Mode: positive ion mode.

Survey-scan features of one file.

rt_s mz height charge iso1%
728 102.012 6.1e0 - -
728 108.963 6.0e0 - -
729 112.962 8.1e0 - -
729 126.964 6.2e0 - -
729 454.292 3.7e1 - -
729 101.507 8.1e0 - -
730 522.350 4.3e1 - -
730 115.967 2.6e1 - -
730 145.955 2.5e1 - -
730 322.290 1.1e1 - -
730 110.520 6.2e0 - -
730 100.957 5.1e0 - -
730 160.976 5.1e0 - -
730 528.400 1.4e1 - -
730 153.132 5.1e0 - -
730 182.192 4.1e0 - -
730 412.210 3.0e0 - -
730 111.878 3.0e0 - -
730 108.021 3.0e0 - -
731 484.387 2.6e1 - -
731 379.303 2.5e1 - -
731 113.016 2.5e1 - -
731 371.287 1.9e1 - -
731 138.977 1.1e1 - -
731 102.504 4.1e0 - -
731 417.239 4.1e0 - -
731 102.033 4.1e0 - -
731 119.961 3.0e0 - -
732 424.354 2.2e1 - -
732 154.976 1.6e1 - -
732 149.985 4.1e0 - -
732 396.326 3.4e1 - -
732 308.885 4.1e0 - -
732 109.517 3.0e0 - -
732 101.965 3.0e0 - -
733 445.318 2.9e1 - -
733 291.255 1.0e1 - -
733 440.786 4.1e0 - -
733 241.884 1.9e1 - -
733 402.295 1.0e1 - -
733 498.426 8.9e0 - -
733 600.474 3.0e0 - -
734 223.992 1.7e1 - -
734 101.006 9.1e0 - -
734 131.536 5.1e0 - -
734 114.010 4.1e0 - -
734 156.990 1.3e1 - -
734 137.971 1.1e1 - -
734 272.884 4.1e0 - -
735 171.988 5.1e0 - -
735 111.657 4.1e0 - -
736 454.296 2.9e1 - -
736 459.331 1.2e1 - -
736 169.976 7.1e0 - -
736 124.956 7.1e0 - -
736 144.981 8.1e0 - -
737 306.892 5.1e0 - -
737 114.016 4.1e0 - -
737 184.986 4.2e1 - -
737 497.340 3.3e1 - -
737 143.960 3.3e1 - -
737 101.506 9.1e0 - -
737 126.975 7.6e0 - -
738 438.383 6.1e0 - -
738 314.913 4.1e0 - -
739 184.989 4.1e1 - -
739 100.956 4.1e0 - -
740 110.019 2.9e1 - -
741 349.300 1.1e1 - -
741 498.737 4.1e0 - -
741 702.582 3.0e0 - -
741 186.967 3.6e1 - -
741 114.015 6.1e0 - -
741 449.298 3.0e0 - -
742 101.071 1.5e1 - -
742 112.089 9.1e0 - -
742 182.190 4.1e0 - -
742 283.237 3.0e0 - -
742 153.118 3.0e0 - -
743 102.030 8.1e0 - -
743 512.390 6.9e0 - -
744 143.959 4.1e1 - -
744 223.987 1.5e1 - -
744 196.002 7.1e0 - -
744 182.968 3.4e1 - -
744 101.011 8.1e0 - -
744 102.091 6.1e0 - -
744 163.998 5.1e0 - -
744 503.364 3.0e0 - -
744 513.413 3.0e0 - -
744 111.470 3.0e0 - -
745 186.984 2.5e1 - -
745 114.079 4.1e0 - -
745 480.312 8.1e0 - -
745 110.518 6.0e0 - -
745 102.506 4.1e0 - -
746 130.010 8.1e0 - -
746 169.973 7.1e0 - -
746 110.020 3.0e1 - -
746 128.957 2.2e1 - -
746 108.020 4.1e0 - -
746 129.953 3.0e0 - -
747 152.972 3.0e0 - -
748 130.966 1.4e1 - -
748 112.963 7.1e0 - -
749 241.884 2.6e1 - -
749 111.976 1.3e1 - -
749 163.990 7.1e0 - -
749 110.522 5.2e0 - -
749 523.354 1.7e1 - -
749 282.221 3.0e0 - -
750 117.966 1.5e1 - -
750 517.369 1.0e1 - -
750 125.975 9.1e0 - -
750 600.469 6.4e0 - -
751 101.009 7.0e0 - -
751 186.968 4.0e1 - -
751 110.018 3.6e1 - -
751 279.162 8.1e0 - -
752 115.966 2.8e1 - -
752 203.004 3.0e0 - -
753 117.961 1.1e1 - -
753 482.410 7.1e0 - -
753 171.989 6.1e0 - -
753 182.972 3.0e1 - -
753 154.970 2.4e1 - -
753 101.505 1.1e1 - -
753 158.006 1.1e1 - -
753 159.969 8.6e0 - -
753 274.849 6.1e0 - -
753 291.898 4.1e0 - -
754 128.957 1.8e1 - -
754 113.015 2.0e1 - -
754 391.802 4.1e0 - -
755 113.018 2.6e1 - -
755 114.021 6.1e0 - -
755 380.323 5.1e0 - -
755 306.895 4.1e0 - -
755 184.988 4.2e1 - -
755 100.013 1.9e1 - -
755 112.967 9.6e0 - -
755 102.509 5.1e0 - -
755 280.163 3.0e0 - -
756 276.059 5.1e0 - -
757 236.931 4.1e0 - -
757 112.519 2.6e1 - -
758 113.966 3.8e1 - -
758 165.985 1.7e1 - -
758 195.999 6.1e0 - -
758 146.978 5.1e0 - -
758 112.769 3.0e0 - -
758 131.528 3.0e0 - -
758 158.006 9.5e0 - -
759 523.372 1.4e1 - -
759 169.974 7.1e0 - -
759 130.006 7.1e0 - -
759 149.022 1.9e1 - -
759 102.041 4.6e0 - -
759 293.871 4.1e0 - -
759 102.092 3.0e0 - -
759 109.016 3.0e0 - -
760 145.956 2.4e1 - -
760 126.967 7.1e0 - -
760 108.961 7.1e0 - -
760 118.963 3.0e0 - -
761 100.957 6.1e0 - -
761 113.963 3.2e1 - -
761 140.994 3.0e1 - -
761 243.880 2.2e1 - -
761 142.992 1.5e1 - -
762 144.984 1.7e1 - -
762 163.995 5.1e0 - -
763 115.968 2.6e1 - -
763 130.966 8.1e0 - -
763 102.128 7.1e0 - -
763 185.980 6.1e0 - -
763 335.274 4.1e0 - -
763 241.886 2.6e1 - -
763 149.025 2.1e1 - -
763 154.958 8.9e0 - -
763 159.969 7.1e0 - -
763 182.187 5.1e0 - -
763 276.047 4.1e0 - -
764 101.015 7.1e0 - -
764 101.071 1.4e1 - -
764 125.965 1.0e1 - -
765 128.955 1.7e1 - -
765 509.289 9.1e0 - -
765 103.957 7.1e0 - -
766 165.988 2.5e1 - -
766 124.955 8.1e0 - -
766 149.957 8.1e0 - -
766 139.027 3.0e0 - -
766 144.990 7.6e0 - -
766 130.018 3.0e0 - -
767 117.965 1.6e1 - -
767 429.317 3.2e1 - -
767 337.275 3.1e1 - -
768 512.411 1.2e1 - -
768 114.078 6.1e0 - -
